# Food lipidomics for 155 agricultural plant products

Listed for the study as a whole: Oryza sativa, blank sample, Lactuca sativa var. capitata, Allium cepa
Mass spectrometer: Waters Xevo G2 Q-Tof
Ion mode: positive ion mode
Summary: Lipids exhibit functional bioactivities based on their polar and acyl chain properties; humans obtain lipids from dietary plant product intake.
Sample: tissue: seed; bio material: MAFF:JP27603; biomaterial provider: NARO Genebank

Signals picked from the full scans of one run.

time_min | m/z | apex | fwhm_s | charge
4.41 | 889.701 | 1.1e3 | 8 | -
4.41 | 420.321 | 1.1e3 | 21 | -
4.41 | 984.789 | 8.0e2 | 12 | -
4.41 | 103.111 | 7.4e2 | 21 | -
4.41 | 444.409 | 6.1e2 | 16 | -
4.45 | 605.548 | 1.9e3 | 8 | -
4.45 | 775.615 | 1.8e3 | 14 | -
4.45 | 227.127 | 1.4e3 | 12 | -
4.45 | 813.609 | 1.0e3 | 12 | -
4.45 | 714.503 | 7.3e2 | 10 | -
4.45 | 167.107 | 6.6e2 | 23 | -
4.45 | 269.177 | 6.0e2 | 14 | -
4.48 | 756.539 | 1.3e3 | 14 | -
4.48 | 149.929 | 1.3e3 | 19 | -
4.48 | 739.512 | 1.1e3 | 16 | -
4.48 | 956.709 | 1.1e3 | 10 | -
4.48 | 155.108 | 9.3e2 | 14 | -
4.51 | 828.605 | 1.8e3 | 13 | -
4.51 | 781.566 | 1.7e3 | 10 | -
4.51 | 251.185 | 1.4e3 | 26 | -
4.51 | 815.626 | 1.4e3 | 20 | -
4.51 | 427.386 | 1.2e3 | 15 | -
4.51 | 764.603 | 8.7e2 | 10 | -
4.51 | 229.145 | 8.1e2 | 42 | -
4.51 | 205.086 | 8.0e2 | 25 | -
4.51 | 169.091 | 7.9e2 | 20 | -
4.55 | 981.755 | 1.3e3 | 12 | -
4.55 | 183.100 | 1.2e3 | 34 | -
4.55 | 169.082 | 9.8e2 | 17 | -
4.55 | 982.733 | 9.4e2 | 24 | -
4.55 | 892.704 | 7.9e2 | 18 | -
4.55 | 213.112 | 7.1e2 | 42 | -
4.55 | 139.077 | 5.7e2 | 40 | -
4.59 | 985.785 | 1.3e3 | 14 | -
4.59 | 965.680 | 1.2e3 | 8 | -
4.62 | 846.671 | 1.6e3 | 13 | -
4.62 | 810.610 | 1.3e3 | 9 | -
4.70 | 956.712 | 1.1e3 | 13 | -
4.70 | 728.506 | 9.5e2 | 13 | -
4.70 | 988.782 | 7.9e2 | 21 | -
4.74 | 958.737 | 1.6e3 | 11 | -
4.74 | 983.768 | 1.5e3 | 8 | 1
4.78 | 635.530 | 2.1e3 | 8 | -
4.78 | 961.773 | 2.0e3 | 9 | -
4.78 | 445.363 | 1.9e3 | 11 | -
4.78 | 925.722 | 1.5e3 | 8 | -
4.78 | 938.716 | 1.1e3 | 13 | -
4.78 | 244.153 | 6.7e2 | 16 | -
4.78 | 269.137 | 6.4e2 | 23 | -
4.81 | 714.514 | 1.4e3 | 11 | -
4.81 | 816.563 | 9.4e2 | 22 | -
4.81 | 193.143 | 8.9e2 | 14 | -
4.81 | 582.506 | 8.6e2 | 10 | -
4.81 | 763.630 | 8.0e2 | 11 | -
4.81 | 987.806 | 6.6e2 | 15 | -
4.81 | 717.535 | 5.9e2 | 27 | -
4.84 | 960.752 | 2.4e3 | 21 | -
4.84 | 990.792 | 1.2e3 | 14 | -
4.84 | 123.080 | 9.4e2 | 15 | -
4.84 | 896.758 | 7.2e2 | 12 | -
4.84 | 952.737 | 7.2e2 | 14 | 1
4.84 | 165.091 | 6.3e2 | 15 | -
4.84 | 705.538 | 6.2e2 | 8 | -
4.86 | 288.182 | 7.3e2 | 13 | -
4.88 | 800.610 | 1.5e3 | 13 | -
4.88 | 964.682 | 1.1e3 | 17 | -
4.88 | 728.518 | 8.7e2 | 18 | -
4.88 | 938.691 | 7.2e2 | 14 | -
4.88 | 141.091 | 6.9e2 | 26 | -
4.88 | 925.685 | 6.6e2 | 7 | -
4.88 | 870.696 | 5.7e2 | 9 | -
4.90 | 776.617 | 1.8e3 | 13 | 1
4.90 | 169.087 | 1.6e3 | 14 | -
4.90 | 781.544 | 8.2e2 | 11 | -
4.90 | 950.745 | 7.0e2 | 5 | -
4.90 | 255.163 | 6.9e2 | 30 | -
4.90 | 891.685 | 6.0e2 | 8 | -
4.91 | 761.592 | 2.3e3 | 15 | -
4.91 | 956.726 | 1.5e3 | 27 | -
4.91 | 785.572 | 1.2e3 | 15 | -
4.91 | 966.682 | 9.6e2 | 15 | -
4.91 | 246.170 | 6.9e2 | 11 | -
4.91 | 205.083 | 6.5e2 | 47 | -
4.91 | 185.118 | 6.3e2 | 28 | -
4.93 | 149.024 | 1.9e3 | 36 | -
4.93 | 986.783 | 1.7e3 | 11 | -
4.93 | 931.704 | 1.6e3 | 8 | 1
4.93 | 188.959 | 1.5e3 | 101 | -
4.93 | 992.791 | 9.2e2 | 8 | -
4.93 | 246.174 | 8.9e2 | 15 | -
4.93 | 213.111 | 8.6e2 | 20 | -
4.95 | 613.478 | 2.0e3 | 7 | -
4.95 | 967.730 | 1.1e3 | 9 | -
4.95 | 984.757 | 9.9e2 | 8 | -
4.95 | 429.377 | 9.3e2 | 17 | -
4.95 | 591.500 | 8.9e2 | 13 | -
4.95 | 843.587 | 6.0e2 | 11 | -
4.95 | 371.311 | 5.9e2 | 22 | -
4.99 | 121.123 | 1.5e3 | 52 | -
4.99 | 957.728 | 9.8e2 | 23 | -
4.99 | 229.147 | 8.8e2 | 12 | -
5.02 | 392.290 | 2.2e3 | 22 | -
5.02 | 705.581 | 2.0e3 | 8 | -
5.02 | 211.134 | 1.2e3 | 102 | -
5.02 | 756.540 | 7.5e2 | 15 | -
5.02 | 830.591 | 5.8e2 | 23 | -
5.02 | 171.104 | 5.8e2 | 29 | -
5.05 | 227.131 | 1.9e3 | 22 | -
5.05 | 965.766 | 1.4e3 | 14 | -
5.05 | 949.802 | 1.1e3 | 16 | -
5.05 | 936.747 | 1.1e3 | 36 | -
5.05 | 842.603 | 8.9e2 | 13 | -
5.05 | 988.772 | 7.9e2 | 19 | -
5.05 | 1194.800 | 7.0e2 | 14 | -
5.09 | 714.502 | 1.6e3 | 35 | 1
5.09 | 886.717 | 9.9e2 | 8 | -
5.09 | 144.985 | 6.5e2 | 19 | -
5.12 | 945.672 | 1.4e3 | 15 | 1
5.12 | 872.688 | 1.2e3 | 14 | -
5.12 | 956.748 | 9.9e2 | 13 | -
5.12 | 917.705 | 8.9e2 | 19 | -
5.12 | 155.108 | 7.7e2 | 19 | -
5.15 | 934.725 | 2.3e3 | 17 | -
5.15 | 893.723 | 1.4e3 | 21 | -
5.15 | 962.776 | 1.4e3 | 11 | -
5.15 | 171.150 | 1.2e3 | 56 | -
5.15 | 962.729 | 9.1e2 | 17 | -
5.15 | 939.696 | 8.2e2 | 12 | -
5.15 | 201.114 | 7.5e2 | 53 | -
5.15 | 781.564 | 7.5e2 | 21 | -
5.15 | 209.118 | 6.9e2 | 71 | -
5.18 | 759.566 | 1.2e3 | 11 | -
5.18 | 1035.735 | 1.2e3 | 11 | -
5.18 | 188.962 | 8.3e2 | 15 | -
5.18 | 934.753 | 7.4e2 | 25 | -
5.18 | 153.092 | 6.6e2 | 36 | -
5.21 | 190.958 | 1.5e3 | 47 | -
5.21 | 251.187 | 1.4e3 | 22 | -
5.21 | 961.766 | 1.3e3 | 9 | -
5.21 | 950.784 | 9.4e2 | 13 | -
5.21 | 1034.751 | 8.1e2 | 7 | -
5.21 | 928.652 | 6.6e2 | 7 | -
5.21 | 195.138 | 6.4e2 | 36 | -
5.21 | 850.699 | 6.2e2 | 11 | -
5.21 | 197.120 | 6.2e2 | 29 | -
5.24 | 950.709 | 2.2e3 | 29 | -
5.24 | 129.103 | 1.1e3 | 47 | -
5.28 | 987.785 | 1.0e3 | 17 | 1
5.30 | 392.286 | 2.3e3 | 117 | -
5.30 | 169.088 | 1.8e3 | 46 | -
5.30 | 680.579 | 1.6e3 | 7 | -
5.30 | 183.102 | 1.2e3 | 39 | -
5.30 | 594.512 | 8.4e2 | 7 | -
5.30 | 927.637 | 7.1e2 | 19 | -
5.30 | 225.113 | 7.0e2 | 50 | -
5.33 | 840.652 | 2.1e3 | 9 | -
5.33 | 227.128 | 1.3e3 | 67 | -
5.33 | 967.680 | 8.4e2 | 15 | -
5.33 | 239.128 | 6.4e2 | 9 | -
5.33 | 912.695 | 6.3e2 | 21 | -
5.33 | 941.764 | 6.3e2 | 17 | -
5.33 | 444.399 | 6.1e2 | 15 | -
5.37 | 932.705 | 2.3e3 | 6 | -
5.37 | 970.750 | 2.3e3 | 15 | -
5.37 | 652.550 | 2.0e3 | 7 | -
5.37 | 948.679 | 2.0e3 | 11 | -
5.37 | 639.569 | 1.9e3 | 11 | -
5.37 | 1037.764 | 1.6e3 | 10 | -
5.37 | 992.742 | 1.2e3 | 10 | -
5.37 | 759.577 | 1.0e3 | 26 | -
5.37 | 874.698 | 9.3e2 | 22 | -
5.37 | 959.761 | 7.8e2 | 24 | -
5.37 | 910.700 | 7.0e2 | 15 | -
5.40 | 905.762 | 1.9e3 | 8 | 1
5.40 | 792.636 | 1.9e3 | 11 | -
5.40 | 909.715 | 1.8e3 | 10 | 1
5.40 | 103.113 | 7.4e2 | 81 | -
5.40 | 938.784 | 7.1e2 | 14 | -
5.40 | 293.171 | 6.0e2 | 13 | -
5.43 | 149.932 | 1.8e3 | 215 | -
5.43 | 1002.749 | 1.4e3 | 8 | -
5.43 | 964.703 | 1.4e3 | 20 | -
5.43 | 814.664 | 9.4e2 | 11 | -
5.43 | 935.717 | 9.0e2 | 20 | -
5.43 | 1010.720 | 7.1e2 | 15 | -
5.47 | 228.197 | 1.8e3 | 130 | -
5.47 | 867.662 | 1.6e3 | 6 | -
5.47 | 913.726 | 8.3e2 | 22 | -
5.47 | 193.148 | 7.2e2 | 12 | -
5.50 | 938.741 | 1.9e3 | 17 | 1
5.50 | 783.578 | 1.2e3 | 12 | -
5.50 | 1040.802 | 9.6e2 | 12 | -
5.50 | 807.654 | 7.1e2 | 12 | -
5.52 | 946.653 | 2.3e3 | 9 | -
5.52 | 586.538 | 2.2e3 | 11 | 1
5.52 | 251.183 | 1.4e3 | 31 | -
5.52 | 155.107 | 8.1e2 | 48 | -
5.52 | 229.147 | 7.7e2 | 29 | -
5.54 | 147.932 | 2.0e3 | 130 | -
5.54 | 858.615 | 1.8e3 | 15 | 1
